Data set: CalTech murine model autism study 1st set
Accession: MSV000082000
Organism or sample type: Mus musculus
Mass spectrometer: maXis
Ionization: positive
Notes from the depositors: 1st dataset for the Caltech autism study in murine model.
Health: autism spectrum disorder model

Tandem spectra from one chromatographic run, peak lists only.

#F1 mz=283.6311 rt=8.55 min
++++ above 60% of base peak: 154.9412, 192.9544, 136.9289
+++ 25-60%: 210.9562, 118.9194
++ 5-25%: 111.1152, 273.1338, 152.1082, 136.0627, 147.0896, 163.0018, 266.1155, 197.0523, 118.8880, 192.9118, 162.9539, 228.9829, 221.0406

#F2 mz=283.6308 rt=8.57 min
++++ above 60% of base peak: 210.9679, 154.9403
+++ 25-60%: 136.9326, 242.2837, 235.9079, 198.1560, 237.1111, 174.9386, 172.9514, 231.0472
++ 5-25%: 246.9946, 152.0117, 253.1049, 261.8840, 275.1292, 259.8918, 118.9187, 209.0762

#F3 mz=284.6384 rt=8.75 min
++++ above 60% of base peak: 136.9305
+++ 25-60%: 192.9557, 118.9243, 210.9682
++ 5-25%: 228.9784, 201.0268, 154.9429, 115.0530, 261.9052, 174.9507, 186.9680, 218.8658, 163.0444, 167.0279, 193.9576, 275.1656, 221.0429, 107.0836

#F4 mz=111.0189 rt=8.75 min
++++ above 60% of base peak: 97.0089, 78.9974, 77.9966
+++ 25-60%: 88.0032, 87.0033, 100.0102, 99.0134, 90.0094, 109.0180, 106.0140
++ 5-25%: 95.9984, 98.0020, 108.9961, 102.9539

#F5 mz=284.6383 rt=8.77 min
++++ above 60% of base peak: 76.0380, 136.9274, 154.9379
+++ 25-60%: 211.2014, 172.9517, 136.8544, 261.8930, 135.1080, 167.9519, 241.1062, 195.0345
++ 5-25%: 95.0833, 184.8697, 214.9495, 274.9139, 258.0168, 174.9484, 225.0129

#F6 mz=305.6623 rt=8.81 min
++++ above 60% of base peak: 184.0739, 82.0724, 210.9672, 281.1413, 228.9761, 181.0268, 104.1063, 83.0812, 131.0898
+++ 25-60%: 239.0924, 223.0992, 88.0372, 298.0049, 81.0686, 135.1162, 240.0285, 287.1502, 290.1639

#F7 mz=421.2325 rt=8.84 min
++++ above 60% of base peak: 421.2293
++ 5-25%: 321.1419, 146.9801, 419.1899, 184.0736, 371.2757
+ below 5%: 171.1387, 115.8877, 365.2612, 164.9919, 388.7997, 419.2716, 120.9435, 221.0478, 411.0584, 86.0962, 163.0768, 148.0328

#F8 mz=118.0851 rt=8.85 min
++++ above 60% of base peak: 118.0840
++ 5-25%: 76.9251

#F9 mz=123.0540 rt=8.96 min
++++ above 60% of base peak: 123.0525
++ 5-25%: 113.9629
+ below 5%: 120.0293, 78.0341, 113.0252, 101.9510, 80.0478, 105.0682, 95.0854

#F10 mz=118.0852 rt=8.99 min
++++ above 60% of base peak: 118.0855
+ below 5%: 94.9382

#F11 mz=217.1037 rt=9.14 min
++++ above 60% of base peak: 217.1029
++ 5-25%: 174.9511, 116.1260, 156.8919, 168.0846, 163.1039, 80.9450, 117.0554, 146.9963, 128.9496, 195.0500, 98.9693, 176.9563
+ below 5%: 192.9497, 135.9227, 174.9827, 176.0786

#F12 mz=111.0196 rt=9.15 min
++++ above 60% of base peak: 97.0083, 88.0040
+++ 25-60%: 87.0044, 77.9973, 96.0099, 99.0130
++ 5-25%: 109.0228, 78.9978, 100.0097, 83.9945, 90.0079, 96.9917, 106.0115, 88.9990, 93.0019, 97.9943, 98.0072, 101.0095

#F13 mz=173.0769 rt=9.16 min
++++ above 60% of base peak: 173.0760
++ 5-25%: 149.9397, 104.0293, 131.9276, 116.0704, 142.9881, 155.9734, 112.9886, 154.9594, 145.0767

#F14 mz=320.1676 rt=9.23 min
++++ above 60% of base peak: 291.1713, 184.0723, 112.9889, 299.6795, 104.1053
+++ 25-60%: 300.1711, 136.9293, 158.0385, 231.9281, 308.6640, 162.9464
++ 5-25%: 282.2535, 310.6629, 256.0231, 139.0320, 174.9463, 282.1644, 318.3037

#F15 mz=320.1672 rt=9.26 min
++++ above 60% of base peak: 291.1656, 299.6721, 184.0733, 284.0297
+++ 25-60%: 162.9457, 240.0969, 198.9661, 282.1607, 102.0675, 295.0749, 314.0307, 192.9579, 267.2697, 270.0172, 282.0125, 300.9585, 316.0167, 254.9025

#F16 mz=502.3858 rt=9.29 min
++++ above 60% of base peak: 502.3849
++ 5-25%: 85.0267, 79.0548, 175.1517, 485.3411, 184.0751, 144.0992, 147.1170, 170.9123
+ below 5%: 132.0130, 500.3492, 185.0801, 461.2616, 411.9789, 390.2441, 137.1383, 456.9075, 499.2630

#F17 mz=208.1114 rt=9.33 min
++++ above 60% of base peak: 208.1107
+++ 25-60%: 149.0112, 131.0000
++ 5-25%: 171.0884, 105.0648, 162.0917, 113.8893, 167.0194, 86.9738, 187.1461, 79.0524, 125.0978, 93.0694, 130.0806, 148.1283, 184.9628, 119.0880, 133.0848

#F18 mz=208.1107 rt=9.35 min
++++ above 60% of base peak: 208.1104
++ 5-25%: 130.9985, 149.0103, 171.0928, 95.0839, 180.0939
+ below 5%: 131.0828, 167.0197, 98.9731, 121.0992, 145.1091, 110.0347, 107.0538, 170.9459, 142.0527, 147.0507, 91.0557, 155.0605

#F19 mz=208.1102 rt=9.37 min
++++ above 60% of base peak: 208.1072
+++ 25-60%: 171.0908, 130.9994, 180.0964, 149.0135
++ 5-25%: 143.0946, 192.0960, 107.0528, 204.1400, 204.1195, 81.0679, 132.9978, 188.1185, 93.0665, 98.9689, 149.0533, 112.9842, 131.9266

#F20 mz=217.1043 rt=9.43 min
++++ above 60% of base peak: 217.1035
+++ 25-60%: 196.1074
++ 5-25%: 131.0000, 133.9285, 174.9566, 93.0678, 160.0592, 140.9969, 205.1214, 185.0451, 187.9708, 132.9690, 160.9681, 142.0600, 171.0881, 156.0692, 178.9634
+ below 5%: 134.9390

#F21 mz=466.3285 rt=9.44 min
++++ above 60% of base peak: 466.3305, 294.3129
++ 5-25%: 312.3288, 367.2613, 183.0391, 295.3185, 155.0069, 184.0697, 448.3090, 463.7778, 337.2755, 83.0877, 190.9857, 451.3656, 182.8140
+ below 5%: 138.9143, 259.9963, 384.7394

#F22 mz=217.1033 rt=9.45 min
++++ above 60% of base peak: 217.1022
+++ 25-60%: 196.1115, 135.9266
++ 5-25%: 192.0116, 120.0338, 110.9154, 107.0738, 171.0787, 162.0759, 139.9919, 93.0691, 117.9612, 205.1122, 176.9529, 174.9499
+ below 5%: 159.1028, 165.0096

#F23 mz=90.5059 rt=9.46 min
++++ above 60% of base peak: 88.0039, 87.0028, 78.9973
+++ 25-60%: 87.9728, 79.0185, 82.9947, 83.9934, 77.9989

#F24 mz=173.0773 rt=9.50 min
++++ above 60% of base peak: 173.0761
++ 5-25%: 131.9293, 109.0965, 121.9782, 153.9586, 132.0012, 126.9632
+ below 5%: 130.0591, 150.9733, 149.9594

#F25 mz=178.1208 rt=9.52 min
++++ above 60% of base peak: 178.1240
+++ 25-60%: 119.0459, 130.9998
++ 5-25%: 135.9249, 167.0871, 140.9941, 138.0782, 165.9638, 91.0517, 120.0533

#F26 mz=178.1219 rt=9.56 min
++++ above 60% of base peak: 178.1250
+++ 25-60%: 119.0464
++ 5-25%: 118.9208, 166.9889, 140.9992, 143.9754, 135.9267
+ below 5%: 135.0724

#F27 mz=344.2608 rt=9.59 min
++++ above 60% of base peak: 344.2591
++ 5-25%: 240.2657, 298.2552, 97.0985, 342.2556, 240.2265, 241.9283, 342.3307, 150.0761, 329.2628
+ below 5%: 291.1725, 116.0445, 166.0939, 296.2940, 323.0077, 145.0251, 284.1136, 189.1660

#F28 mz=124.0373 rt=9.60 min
++++ above 60% of base peak: 124.0381
+ below 5%: 78.0344, 115.9619, 91.0246, 90.0718, 83.0564, 80.0505, 84.9570, 116.9686, 117.9288

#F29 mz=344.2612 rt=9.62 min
++++ above 60% of base peak: 344.2613
++ 5-25%: 298.2660, 240.2669, 76.0231, 324.0915, 330.0295, 301.8712, 268.9499, 101.0392, 241.2743, 316.9248, 301.2869, 98.9145, 88.0374, 136.0573, 223.0723, 327.2390, 85.0297

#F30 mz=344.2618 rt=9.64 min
++++ above 60% of base peak: 344.2602
++ 5-25%: 240.2218, 264.2639, 80.9498, 298.2583, 221.2235, 310.8699, 134.9613, 238.8237, 263.8312, 163.0745, 342.1854, 167.0587, 192.9582, 198.9102, 311.2057, 317.0893, 327.2313

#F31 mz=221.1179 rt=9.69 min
++++ above 60% of base peak: 221.1177
++ 5-25%: 149.0121, 179.0823, 131.0798, 178.1184, 184.0995, 205.1858, 109.0980, 110.0859, 185.9765, 161.1325, 131.0002, 175.0867, 181.0904, 128.0516, 161.9831, 178.9622, 186.1346

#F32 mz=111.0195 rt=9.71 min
++++ above 60% of base peak: 97.0087
+++ 25-60%: 100.0129, 87.0012, 98.0033, 88.0024
++ 5-25%: 78.9983, 106.0149, 109.0146, 77.9973, 99.0107, 96.0083
+ below 5%: 109.0367

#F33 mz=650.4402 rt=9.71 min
++++ above 60% of base peak: 184.0723, 650.4417
++ 5-25%: 185.0746

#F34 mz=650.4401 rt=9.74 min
++++ above 60% of base peak: 184.0726, 650.4423
++ 5-25%: 185.0760, 124.9983

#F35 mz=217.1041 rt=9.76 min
++++ above 60% of base peak: 217.1039
++ 5-25%: 130.9998, 206.1235, 105.0714, 79.0578, 164.9834, 166.9862, 126.0974, 156.1213, 109.0986, 132.9694, 136.0408
+ below 5%: 199.0270, 174.9519, 181.9939, 203.1512, 134.9638, 149.0093

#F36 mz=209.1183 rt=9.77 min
++++ above 60% of base peak: 209.1180
++ 5-25%: 130.9988, 149.0120, 172.0994, 181.0998, 150.0676, 167.0242, 145.0968, 124.0904, 136.0747, 201.1641
+ below 5%: 81.0678, 178.9751, 133.1011, 203.1703, 80.0579, 125.9832, 147.1196

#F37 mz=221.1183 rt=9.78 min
++++ above 60% of base peak: 221.1183
+++ 25-60%: 131.0039
++ 5-25%: 95.0864, 212.1182, 193.0568, 145.0587, 201.1751, 113.9717, 119.0827, 196.0113
+ below 5%: 164.0756, 112.9905, 175.1427, 181.0457, 184.0992, 107.0837, 122.9893, 137.0730

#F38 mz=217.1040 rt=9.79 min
++++ above 60% of base peak: 217.1037
++ 5-25%: 164.9818, 145.1048, 175.9550, 134.9590, 214.9922, 192.9975, 197.0244, 165.0742, 105.0689, 174.9484
+ below 5%: 180.9719, 197.1228, 169.9869, 187.0771, 130.9907, 196.1271, 147.0436

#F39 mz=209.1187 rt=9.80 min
++++ above 60% of base peak: 209.1189
+++ 25-60%: 131.0003
++ 5-25%: 181.1066, 149.0119, 172.1000, 79.0521
+ below 5%: 133.1013, 167.0280, 82.9809, 112.9871, 91.0554, 95.0845, 93.0700, 175.1454, 147.1135, 119.0552, 121.1030, 199.0855

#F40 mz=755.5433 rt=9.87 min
++++ above 60% of base peak: 401.2651
+++ 25-60%: 377.2645, 402.2678
++ 5-25%: 184.0712, 378.2681, 386.2578, 575.3965, 398.2579

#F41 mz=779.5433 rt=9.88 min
++++ above 60% of base peak: 401.2647, 184.0725
+++ 25-60%: 402.2650
++ 5-25%: 264.2703, 393.2318, 337.2018, 506.3650, 348.2096, 429.1994
+ below 5%: 401.1924, 385.2763, 223.1427, 319.1889, 321.2322, 363.2187, 601.9326

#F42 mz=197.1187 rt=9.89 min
++++ above 60% of base peak: 131.0004, 197.1161
+++ 25-60%: 149.0101, 167.0231
++ 5-25%: 188.1136, 93.0699, 82.9783, 95.0844, 112.9923, 123.1189, 149.1287, 150.0603, 155.9670, 175.9603, 161.1347, 111.0744, 175.1473, 109.0992

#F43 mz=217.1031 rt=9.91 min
++++ above 60% of base peak: 217.1038
++ 5-25%: 130.9993, 198.1103, 197.1179, 206.1133, 206.0978, 135.9227, 116.9869
+ below 5%: 100.9884, 174.9515, 205.0508, 133.9298, 175.1474, 134.0771, 151.9280

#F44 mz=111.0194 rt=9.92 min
++++ above 60% of base peak: 97.0083, 88.0014
+++ 25-60%: 78.9973, 100.0137, 87.0027, 99.0124, 109.0219
++ 5-25%: 111.0202, 98.0061, 106.0173, 108.0162, 81.0004, 77.9975, 95.9883, 91.0060, 90.0042, 89.0054, 108.9609

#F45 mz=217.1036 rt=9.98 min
++++ above 60% of base peak: 217.1001
++ 5-25%: 156.8951, 131.0037, 115.9669, 149.0115, 151.9386, 152.9412, 184.9498, 193.0867, 156.1186, 133.9332, 135.9236, 176.9501, 133.0457, 199.1232, 104.9452, 134.9289, 153.9893

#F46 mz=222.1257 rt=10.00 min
++++ above 60% of base peak: 222.1238
+++ 25-60%: 131.0004
++ 5-25%: 213.1257, 185.1074, 80.9473, 133.1070, 113.0001, 194.1003, 153.0584, 95.0832, 167.0242, 181.0858, 197.1296, 205.1975, 129.0492, 149.1325
+ below 5%: 196.1086, 77.0396

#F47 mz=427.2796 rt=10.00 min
++++ above 60% of base peak: 427.2779
++ 5-25%: 425.2812, 424.7740, 85.0270, 425.3216, 184.0725, 408.0495, 356.9230
+ below 5%: 86.0976, 253.2030, 264.2523, 351.6606, 123.1141, 280.8123, 238.9995, 265.2567, 293.8563, 369.2027

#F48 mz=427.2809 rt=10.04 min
++++ above 60% of base peak: 427.2825
++ 5-25%: 425.3059, 184.0720, 425.3649, 228.9845, 86.0961, 343.1906, 122.1025, 110.1011, 181.1238, 389.7477, 317.2527, 240.0305, 322.2169, 362.8449, 178.0004, 315.1267, 132.0087

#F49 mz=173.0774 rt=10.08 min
++++ above 60% of base peak: 173.0768
++ 5-25%: 130.0607, 80.0199, 90.9464, 129.0818, 127.0259
+ below 5%: 156.0748, 131.9463

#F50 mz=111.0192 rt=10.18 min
++++ above 60% of base peak: 88.0042
+++ 25-60%: 97.0073, 89.0012, 97.9984, 100.0114
++ 5-25%: 77.9987, 87.0025, 91.0038, 79.9930, 99.0049, 101.0102, 106.0141, 78.9961, 92.9989, 109.0108
+ below 5%: 83.9963

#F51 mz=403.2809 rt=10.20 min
++++ above 60% of base peak: 403.2831
++ 5-25%: 400.7667, 401.2800, 85.0273, 389.7505, 391.2572, 298.2503, 184.0668, 240.2275, 389.2578
+ below 5%: 363.2163, 96.0885, 345.2066, 271.2158, 294.1896, 120.0755, 153.9942, 311.2463

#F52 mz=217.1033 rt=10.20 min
++++ above 60% of base peak: 217.1042
++ 5-25%: 135.9274, 151.9351, 116.9679, 93.0724, 179.0040, 176.9782, 188.1287, 210.9733, 136.9529, 149.1283
+ below 5%: 107.0815, 90.9755, 192.9753, 175.9538, 98.9880, 132.9521, 161.9784

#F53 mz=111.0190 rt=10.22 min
++++ above 60% of base peak: 97.0085, 88.0031, 78.9984
+++ 25-60%: 87.0015
++ 5-25%: 106.0122, 103.0224, 91.0090, 98.0041, 99.0159, 79.9984, 88.9945, 100.0137, 111.0194, 101.0101, 109.0165, 100.9444, 106.0611, 92.0908

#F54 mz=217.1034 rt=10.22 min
++++ above 60% of base peak: 217.1036
++ 5-25%: 133.9284, 175.9792, 155.0432, 171.0206, 173.9607
+ below 5%: 131.9527, 192.9870, 210.9771, 132.9023

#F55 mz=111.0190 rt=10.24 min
++++ above 60% of base peak: 88.0037
+++ 25-60%: 109.0182, 78.9974, 100.0104, 97.0066, 98.0007, 97.0278
++ 5-25%: 106.0125, 96.0065, 99.0108, 84.9912, 77.9996, 89.0031, 87.0058, 94.0005
+ below 5%: 97.8601

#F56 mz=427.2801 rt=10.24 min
++++ above 60% of base peak: 427.2769
++ 5-25%: 367.1925, 315.1249, 98.9775, 319.1894, 425.3101, 217.1888, 175.1137
+ below 5%: 184.0703, 368.2060, 245.0496, 353.1585, 411.3823, 81.0679, 205.1536, 305.2385, 385.1664, 164.0158

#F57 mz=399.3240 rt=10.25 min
++++ above 60% of base peak: 399.3238
+++ 25-60%: 184.0725
++ 5-25%: 379.2517, 381.3182, 149.1377, 397.3125, 105.0670, 164.0804, 201.1655, 367.1919, 314.1703, 135.1170, 233.1359, 382.2952, 97.0651, 243.1935, 250.1353, 350.2615

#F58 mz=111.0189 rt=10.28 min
++++ above 60% of base peak: 88.0032, 97.0098
+++ 25-60%: 78.9986, 101.0072, 96.0063, 93.0010
++ 5-25%: 83.9952, 84.0144, 89.0861, 84.9930, 87.0002, 90.9042, 82.9384, 97.9936, 79.9953, 100.0101, 109.0182

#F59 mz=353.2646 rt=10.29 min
++++ above 60% of base peak: 353.2675, 351.2272
++ 5-25%: 184.0705, 264.2679, 331.2972, 317.2047, 343.2848, 253.0945, 97.0976, 109.1040, 295.2720, 141.0679, 81.0671, 222.9430, 80.9472, 137.0593, 162.1335, 237.0508

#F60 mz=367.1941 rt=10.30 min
++++ above 60% of base peak: 367.1931
++ 5-25%: 365.1282, 219.0719, 209.0588, 349.2487, 144.0762, 179.1732, 348.3217, 156.0368, 159.0316, 191.0258, 278.1291, 309.1227, 365.1981, 91.0519, 124.0919, 159.1154, 131.0819

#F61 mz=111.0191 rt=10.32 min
++++ above 60% of base peak: 88.0048, 97.0088
+++ 25-60%: 100.0129, 109.0204, 98.0102, 78.9992
++ 5-25%: 106.0099, 101.0070, 111.0206, 87.0082, 99.0134, 96.9856, 89.0022, 79.9962, 101.9461, 84.9933, 97.1109, 101.0636

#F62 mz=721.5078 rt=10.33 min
++++ above 60% of base peak: 721.5052
+++ 25-60%: 184.0722
++ 5-25%: 718.5690
+ below 5%: 719.5804, 718.4622, 718.5097, 666.4707, 146.9835, 578.5278, 271.0993, 666.5054, 144.0121, 124.9979, 504.3461, 178.1143, 437.9952, 467.8408, 657.6542

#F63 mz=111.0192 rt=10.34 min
++++ above 60% of base peak: 97.0090, 109.0184, 100.0111, 88.0035
+++ 25-60%: 106.0129, 98.0067
++ 5-25%: 101.0050, 93.0030, 98.0208, 88.9992, 78.9967, 96.0077, 86.9998, 90.0053, 107.0088, 111.0191, 92.1287

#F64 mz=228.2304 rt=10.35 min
++++ above 60% of base peak: 228.2324
++ 5-25%: 135.1143, 186.9434, 165.1548
+ below 5%: 134.9924, 163.0025, 198.0684, 146.1126, 91.9789, 173.1314, 205.9882, 115.9611, 187.9805, 199.0614, 203.9807, 181.9772, 84.0789

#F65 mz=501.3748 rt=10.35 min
++++ above 60% of base peak: 501.3747
++ 5-25%: 184.0697
+ below 5%: 364.1700, 499.3375, 91.0553, 309.1287, 498.2999, 358.1628, 87.0429, 227.1651, 257.1573, 416.9769, 437.7980, 258.1763, 343.1850, 367.9362, 264.2684, 390.8900

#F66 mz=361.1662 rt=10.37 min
++++ above 60% of base peak: 361.1645
++ 5-25%: 176.9968, 249.0378, 223.0258, 229.0337, 359.1630, 145.0115, 211.0202, 166.9989, 154.9957, 263.0649, 253.0358, 140.9804, 191.0396, 191.0109, 264.0564, 179.0361, 342.2462

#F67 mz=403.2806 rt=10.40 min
++++ above 60% of base peak: 403.2816
++ 5-25%: 343.1896, 361.1625
+ below 5%: 400.2745, 390.2553, 401.3526, 365.1601, 362.1754, 279.1154, 389.7532, 163.1533, 187.0052, 380.2498, 389.2300, 115.0707, 142.0820, 183.0101, 233.0905

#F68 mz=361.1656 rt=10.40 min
++++ above 60% of base peak: 361.1645
+++ 25-60%: 140.9877, 263.0537
++ 5-25%: 223.0195, 359.1465, 191.0081, 142.9764, 185.0139, 210.1267, 159.0105, 305.2474, 225.0178, 199.0282, 151.0938, 184.9882, 215.0196, 353.7378, 252.0641

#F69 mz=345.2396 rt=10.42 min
++++ above 60% of base peak: 345.2369
++ 5-25%: 283.2787, 317.6974, 343.1842, 151.0933, 269.1893, 211.2026, 301.9336, 232.1467, 179.0890, 90.9768, 80.9481, 221.9976, 287.2205, 303.2031, 304.9781, 264.2707, 274.8479

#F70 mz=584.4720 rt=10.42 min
++++ above 60% of base peak: 584.4802
++ 5-25%: 567.4430, 89.0630, 568.4590, 197.2214, 581.3693, 582.4856, 442.7878, 304.2530, 311.1846, 399.2263, 435.2322, 544.1508, 547.2902, 141.1139, 415.0242, 307.2674, 351.6765

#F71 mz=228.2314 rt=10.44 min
++++ above 60% of base peak: 228.2315
++ 5-25%: 81.0693, 186.9777, 195.8039, 115.9620, 116.9506, 116.9753, 186.9345, 187.9515, 210.0519, 80.9493, 145.9491, 190.0084, 140.9881, 158.0085, 182.1926, 127.9828, 132.9565

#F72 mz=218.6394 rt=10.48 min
++++ above 60% of base peak: 217.1032, 130.9998
+++ 25-60%: 207.1316
++ 5-25%: 198.1286, 149.0104, 112.9934, 197.9380, 134.9915, 216.1400, 198.0826, 167.0207, 95.0833, 107.0867, 206.9513, 92.9770, 132.0084, 194.8856
+ below 5%: 136.1156

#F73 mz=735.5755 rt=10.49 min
++++ above 60% of base peak: 379.2802, 184.0721
+++ 25-60%: 380.2876
++ 5-25%: 599.4999, 732.5795
+ below 5%: 732.5064

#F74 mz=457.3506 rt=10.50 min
++++ above 60% of base peak: 457.3484
++ 5-25%: 321.2113
+ below 5%: 414.2426, 223.0975, 169.0163, 339.2166, 403.7829, 173.9810, 175.9911, 215.0135, 413.2976, 79.0553, 225.1076, 415.0817, 455.2585, 281.1389, 421.8105, 175.1131
